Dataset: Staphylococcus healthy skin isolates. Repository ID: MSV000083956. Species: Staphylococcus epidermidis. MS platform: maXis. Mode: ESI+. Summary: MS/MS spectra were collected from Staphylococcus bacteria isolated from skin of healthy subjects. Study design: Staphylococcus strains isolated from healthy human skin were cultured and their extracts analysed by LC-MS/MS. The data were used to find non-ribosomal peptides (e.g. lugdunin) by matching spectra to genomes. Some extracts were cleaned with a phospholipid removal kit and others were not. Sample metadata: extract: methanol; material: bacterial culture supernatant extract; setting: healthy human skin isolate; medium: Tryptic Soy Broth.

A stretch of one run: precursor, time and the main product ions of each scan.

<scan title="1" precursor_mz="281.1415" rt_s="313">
<mz>105.070 107.088 111.045 119.085 129.057 135.082 136.075 147.033 147.067 185.099 206.081 279.142</mz>
<intensity>9 13 16 12 31 100 13 7 18 14 11 22</intensity>
</scan>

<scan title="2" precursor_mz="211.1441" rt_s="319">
<mz>120.959 138.128 144.019 150.067 166.112 169.109 183.146 183.180 211.147</mz>
<intensity>5 3 2 8 2 7 5 4 100</intensity>
</scan>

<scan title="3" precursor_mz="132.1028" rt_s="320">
<mz>86.095 132.101</mz>
<intensity>24 100</intensity>
</scan>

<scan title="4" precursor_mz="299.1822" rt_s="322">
<mz>153.095 164.922 173.128 185.129 186.152 239.117 239.246 257.254 280.236 293.711</mz>
<intensity>57 31 45 54 43 30 22 78 100 31</intensity>
</scan>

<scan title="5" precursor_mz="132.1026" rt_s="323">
<mz>86.100 132.101</mz>
<intensity>30 100</intensity>
</scan>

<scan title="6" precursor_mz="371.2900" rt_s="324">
<mz>112.078 129.105 142.946 157.100 174.807 175.023 175.109 177.104 196.098 241.161 311.245 312.276 313.256 322.096 333.171 334.211 339.192 346.247 353.280 354.294 369.232</mz>
<intensity>56 11 10 13 8 7 100 10 10 4 17 6 8 4 11 4 6 8 16 9 16</intensity>
</scan>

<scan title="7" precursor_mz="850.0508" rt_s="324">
<mz>154.929 175.983 185.094 227.921 238.951 245.951 280.090 320.914 329.968 351.212 359.967 360.924 382.088 394.276 420.965 436.967 440.985 442.337 513.877 528.955 543.955 555.162 635.861 635.984 675.903 675.976 693.940 693.983 726.945 737.487 792.659 807.907 808.002 808.999 813.890 847.946</mz>
<intensity>9 11 20 7 12 14 10 8 11 16 17 13 14 9 8 8 11 6 15 7 15 10 14 7 8 16 7 10 7 7 6 13 100 25 10 6</intensity>
</scan>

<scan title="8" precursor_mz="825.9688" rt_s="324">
<mz>87.056 114.081 177.106 181.066 183.150 189.163 227.932 228.914 257.136 259.097 300.138 312.203 333.077 337.901 339.059 352.944 355.134 380.813 385.236 401.073 409.208 428.946 500.826 541.174 543.811 563.042 565.977 581.922 581.966 693.901 711.959 790.005 806.211 823.021 823.444 825.974</mz>
<intensity>17 10 12 9 20 10 19 10 15 11 14 12 14 29 10 10 17 10 16 10 10 14 12 10 21 14 17 21 11 10 15 9 10 9 10 100</intensity>
</scan>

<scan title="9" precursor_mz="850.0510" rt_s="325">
<mz>175.964 228.902 229.156 236.086 252.141 259.054 281.984 294.992 318.917 319.146 326.201 390.727 436.941 437.203 438.212 458.113 460.129 471.966 474.189 500.868 502.123 523.950 524.948 563.982 583.969 649.362 656.975 675.977 739.873 765.932 778.074 807.461 808.003 808.089 809.004 809.976</mz>
<intensity>6 6 8 7 5 5 9 5 6 7 6 6 11 7 5 6 8 7 5 6 7 7 7 8 8 6 6 13 6 5 5 7 100 5 22 7</intensity>
</scan>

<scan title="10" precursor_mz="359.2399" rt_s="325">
<mz>198.861 199.040 219.750 225.188 233.024 294.306 325.199 356.207 357.202 357.281 359.242</mz>
<intensity>7 14 9 13 12 8 19 6 9 6 100</intensity>
</scan>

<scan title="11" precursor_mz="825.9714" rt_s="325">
<mz>161.031 230.119 245.890 246.141 256.955 284.149 299.873 300.154 317.811 335.916 344.156 355.909 357.895 358.889 369.266 427.079 434.731 450.920 474.914 495.269 511.298 553.927 597.325 598.797 617.028 626.204 648.367 693.988 695.922 701.799 707.950 713.907 729.044 804.901 824.344 825.968</mz>
<intensity>8 15 7 8 9 11 9 13 7 10 9 9 10 9 8 12 11 8 9 7 12 12 9 7 11 8 8 10 14 10 14 8 7 9 7 100</intensity>
</scan>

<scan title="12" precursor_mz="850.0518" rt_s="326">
<mz>93.078 222.952 228.906 247.931 299.926 300.907 302.773 319.935 320.916 321.179 348.987 372.969 398.270 399.931 431.912 437.189 442.006 447.092 459.921 488.701 523.948 543.953 544.958 563.891 649.338 655.980 656.291 663.315 671.040 675.909 675.964 677.008 807.915 808.007 809.015 847.009</mz>
<intensity>9 10 6 11 9 6 7 11 8 7 7 6 7 8 6 12 6 6 6 6 8 8 7 6 7 13 7 7 6 7 6 7 27 100 27 7</intensity>
</scan>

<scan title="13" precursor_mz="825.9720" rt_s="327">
<mz>156.998 211.122 215.131 261.902 272.936 281.146 288.806 301.138 306.103 308.765 322.855 337.876 357.147 357.915 360.896 366.210 402.850 409.941 411.945 427.214 432.729 437.198 469.893 581.936 598.347 623.131 627.131 658.107 693.949 695.807 695.901 730.095 776.960 822.052 823.955 825.973</mz>
<intensity>21 13 14 18 15 10 15 21 11 15 9 24 16 21 12 15 9 12 10 9 9 23 13 17 11 9 10 11 12 17 14 12 10 12 14 100</intensity>
</scan>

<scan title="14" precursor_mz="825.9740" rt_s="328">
<mz>155.986 167.938 217.085 230.111 233.924 235.997 250.052 261.160 263.899 273.884 339.878 344.184 350.766 353.993 355.925 355.964 365.023 416.726 419.915 431.965 447.920 454.966 523.978 539.912 542.256 561.921 581.937 582.887 583.920 585.140 598.693 613.002 677.973 693.947 695.957 825.976</mz>
<intensity>15 16 15 25 19 17 15 13 24 13 15 25 27 17 15 14 16 18 17 17 29 15 12 26 15 17 12 12 13 13 25 22 13 31 24 100</intensity>
</scan>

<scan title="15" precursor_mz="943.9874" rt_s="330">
<mz>180.895 311.130 355.186 368.981 372.099 423.344 425.258 425.976 437.182 442.364 446.772 452.130 460.225 483.240 518.995 533.960 579.061 588.300 611.988 622.628 626.289 658.829 662.357 674.944 708.844 714.203 728.356 742.408 755.325 818.966 840.918 846.330 858.464 922.999 940.459 943.997</mz>
<intensity>14 15 18 8 15 13 12 13 19 10 11 12 9 12 15 9 11 8 11 9 9 17 15 24 12 12 20 10 10 13 17 10 7 8 10 100</intensity>
</scan>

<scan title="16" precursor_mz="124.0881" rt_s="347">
<mz>79.053 84.074 111.976 124.089</mz>
<intensity>20 18 3 100</intensity>
</scan>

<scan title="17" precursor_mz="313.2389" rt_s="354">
<mz>95.039 165.112 171.096 183.099 191.052 201.121 235.077 266.105 277.219 295.214 297.288</mz>
<intensity>100 58 44 56 53 70 47 45 47 88 78</intensity>
</scan>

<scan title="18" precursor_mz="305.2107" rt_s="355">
<mz>165.138 212.233 244.138 245.151 282.015 303.148 305.209</mz>
<intensity>4 8 6 7 11 7 100</intensity>
</scan>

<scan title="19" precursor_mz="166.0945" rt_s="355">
<mz>120.062 129.870 143.998 162.013</mz>
<intensity>78 11 100 52</intensity>
</scan>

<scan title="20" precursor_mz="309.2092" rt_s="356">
<mz>85.028 115.039 132.086 165.060 167.052 201.088 221.117 222.121 223.139 231.192 241.212 275.197 277.167 286.871 293.249 309.208</mz>
<intensity>23 47 19 7 23 15 100 15 7 19 12 12 18 4 12 81</intensity>
</scan>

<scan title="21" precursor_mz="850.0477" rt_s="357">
<mz>175.992 245.938 248.899 260.911 277.960 299.885 308.890 308.972 315.925 319.934 327.149 345.191 358.924 411.904 469.520 471.965 543.968 548.938 563.953 563.995 579.834 635.964 655.981 675.945 675.985 677.986 690.347 693.955 695.987 696.806 732.752 807.728 807.913 807.996 809.009 850.037</mz>
<intensity>28 11 14 14 12 14 15 10 14 21 15 11 12 19 16 9 10 13 23 8 12 11 10 15 25 8 10 9 17 11 9 17 17 100 30 27</intensity>
</scan>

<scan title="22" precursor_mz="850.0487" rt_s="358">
<mz>193.165 224.112 227.919 228.898 230.929 235.980 244.932 251.127 260.944 280.052 319.906 319.944 345.194 381.795 414.949 431.958 523.944 530.725 543.961 548.888 563.972 642.852 655.963 656.007 676.992 695.976 750.876 807.877 807.952 808.007 809.010 810.003 813.048 838.528 842.242 850.050</mz>
<intensity>7 10 11 14 9 13 19 9 11 6 13 22 11 8 9 12 9 7 9 8 7 12 7 8 9 16 7 10 35 100 8 8 11 8 8 28</intensity>
</scan>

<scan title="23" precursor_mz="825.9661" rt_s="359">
<mz>174.882 241.137 247.870 263.908 268.883 316.902 319.843 355.902 408.047 433.207 446.879 470.906 471.005 474.916 509.274 552.021 561.859 561.963 581.850 581.946 604.193 673.958 677.974 693.947 695.960 783.912 823.030 824.465 825.973</mz>
<intensity>13 26 12 30 33 11 22 17 14 7 22 10 14 12 13 16 17 9 18 17 12 9 13 21 14 9 6 11 100</intensity>
</scan>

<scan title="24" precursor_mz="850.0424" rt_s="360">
<mz>212.902 227.927 250.915 265.000 283.029 308.861 319.895 344.948 361.891 368.991 429.118 467.827 471.069 541.864 541.945 563.981 566.907 583.952 648.228 656.010 669.031 675.527 675.967 676.971 678.007 694.988 696.006 697.000 757.292 807.874 808.006 808.953 809.010 811.018 833.058 846.575</mz>
<intensity>8 11 10 12 9 9 8 7 10 12 14 10 14 11 7 9 11 18 9 14 11 10 7 7 10 7 9 9 9 9 100 6 31 13 7 10</intensity>
</scan>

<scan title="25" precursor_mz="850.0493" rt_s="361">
<mz>225.917 245.014 247.936 249.153 254.964 298.908 299.934 328.963 333.255 361.941 366.700 389.927 412.974 413.150 413.856 431.908 431.947 434.958 440.010 452.167 456.891 460.986 471.922 500.424 561.139 564.956 584.988 627.968 650.369 655.924 656.983 675.985 760.393 808.014 848.282 850.041</mz>
<intensity>9 12 13 14 11 12 12 12 9 13 13 10 22 11 13 13 13 13 10 9 9 9 10 9 17 16 9 9 16 10 10 38 9 100 9 28</intensity>
</scan>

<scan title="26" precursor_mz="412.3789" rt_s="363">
<mz>109.103 166.056 197.076 213.121 215.142 229.118 235.080 248.119 255.223 272.181 312.284 313.291 331.957 353.376 375.277 375.396 375.960 412.384</mz>
<intensity>20 19 18 8 17 19 6 18 14 16 59 37 8 10 18 17 9 100</intensity>
</scan>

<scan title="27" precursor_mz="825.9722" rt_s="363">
<mz>116.077 175.038 197.131 245.876 253.248 264.883 297.256 297.969 343.234 357.906 365.968 379.915 399.182 412.855 441.068 451.707 451.918 471.899 499.743 512.296 578.730 614.026 631.734 646.930 647.106 692.798 693.914 693.953 696.954 731.941 754.021 823.017 823.501 825.964</mz>
<intensity>12 9 14 10 8 11 10 17 8 6 6 6 8 5 7 11 5 5 10 9 7 7 4 6 8 4 11 8 11 11 8 12 4 100</intensity>
</scan>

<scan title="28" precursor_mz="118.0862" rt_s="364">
<mz>118.087 118.504</mz>
<intensity>100 6</intensity>
</scan>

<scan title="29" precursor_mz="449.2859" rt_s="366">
<mz>129.094 238.067 238.863 238.948 244.094 244.165 258.089 300.900 418.746 435.990</mz>
<intensity>100 84 49 27 51 56 52 32 87 78</intensity>
</scan>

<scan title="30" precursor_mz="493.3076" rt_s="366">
<mz>157.085 219.113 243.110 254.918 295.225 352.195 381.190 398.845 413.295 433.001 448.956 471.101 489.951</mz>
<intensity>78 72 54 100 58 40 62 71 35 88 65 72 22</intensity>
</scan>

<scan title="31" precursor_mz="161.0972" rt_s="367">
<mz>114.089 161.098</mz>
<intensity>9 100</intensity>
</scan>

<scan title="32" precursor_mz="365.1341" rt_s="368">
<mz>164.938 167.072 289.118 303.097 312.929 315.150 325.322 343.158 345.087 361.744 363.171</mz>
<intensity>67 36 72 53 74 100 64 100 33 59 95</intensity>
</scan>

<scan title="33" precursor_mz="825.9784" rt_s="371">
<mz>245.897 269.174 276.928 277.069 302.974 307.208 309.174 314.116 315.890 320.270 367.066 376.102 384.900 393.887 417.975 419.918 449.925 470.917 534.846 555.041 556.166 569.250 581.929 583.911 585.683 588.080 607.375 613.745 678.054 736.902 737.312 738.397 765.971 781.878 825.975</mz>
<intensity>29 22 28 26 25 15 15 5 14 13 25 22 25 19 34 20 22 22 13 13 19 20 43 20 21 24 21 18 8 9 18 21 11 17 100</intensity>
</scan>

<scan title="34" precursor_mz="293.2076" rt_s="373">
<mz>176.068 177.012 177.064 221.103 233.189 257.003 291.180 291.240</mz>
<intensity>64 46 49 41 42 46 56 100</intensity>
</scan>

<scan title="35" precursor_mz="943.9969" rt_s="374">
<mz>304.924 323.032 344.185 395.287 400.866 421.195 496.272 530.125 544.679 570.321 599.359 601.728 616.865 711.055 737.353 766.838 810.354 829.401 943.993</mz>
<intensity>4 16 14 13 17 6 10 8 8 12 12 8 6 15 17 13 6 14 100</intensity>
</scan>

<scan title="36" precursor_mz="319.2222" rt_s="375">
<mz>80.947 202.135 244.844</mz>
<intensity>96 78 100</intensity>
</scan>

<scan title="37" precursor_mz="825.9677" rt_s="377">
<mz>223.068 250.910 265.887 314.895 319.947 337.903 340.902 353.956 355.902 358.840 359.210 391.948 411.962 412.929 458.835 461.169 467.936 469.939 499.804 581.937 583.915 611.960 613.294 629.253 673.962 693.556 698.074 726.320 763.339 821.982 822.009 823.006 823.133 825.967</mz>
<intensity>15 11 14 5 24 13 23 14 23 10 10 15 14 16 9 11 12 18 16 11 17 13 10 14 13 7 10 8 4 13 11 14 6 100</intensity>
</scan>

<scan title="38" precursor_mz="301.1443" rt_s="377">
<mz>99.076 136.117 170.999 259.050 275.179 281.246 282.276 285.183 299.167 301.144</mz>
<intensity>8 9 7 6 6 6 6 8 7 100</intensity>
</scan>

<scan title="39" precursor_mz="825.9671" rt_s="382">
<mz>238.857 243.898 244.846 299.933 339.939 357.862 359.876 361.161 366.149 371.107 408.299 417.186 447.909 449.124 471.924 484.886 496.701 535.661 550.946 558.295 564.838 565.941 590.710 611.890 615.298 693.945 696.915 821.963 825.965</mz>
<intensity>16 16 14 19 27 10 11 20 17 24 19 14 16 11 14 11 13 16 8 13 17 4 11 25 11 40 19 20 100</intensity>
</scan>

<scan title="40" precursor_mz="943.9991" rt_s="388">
<mz>185.070 238.933 329.202 345.237 346.252 390.274 397.026 430.240 442.392 467.035 469.893 481.179 518.233 619.448 636.296 638.398 639.455 675.312 733.998 751.514 861.005 877.615 922.020 942.024 943.986</mz>
<intensity>25 17 17 21 18 16 18 14 20 8 18 16 20 9 16 15 23 15 18 7 14 10 9 16 100</intensity>
</scan>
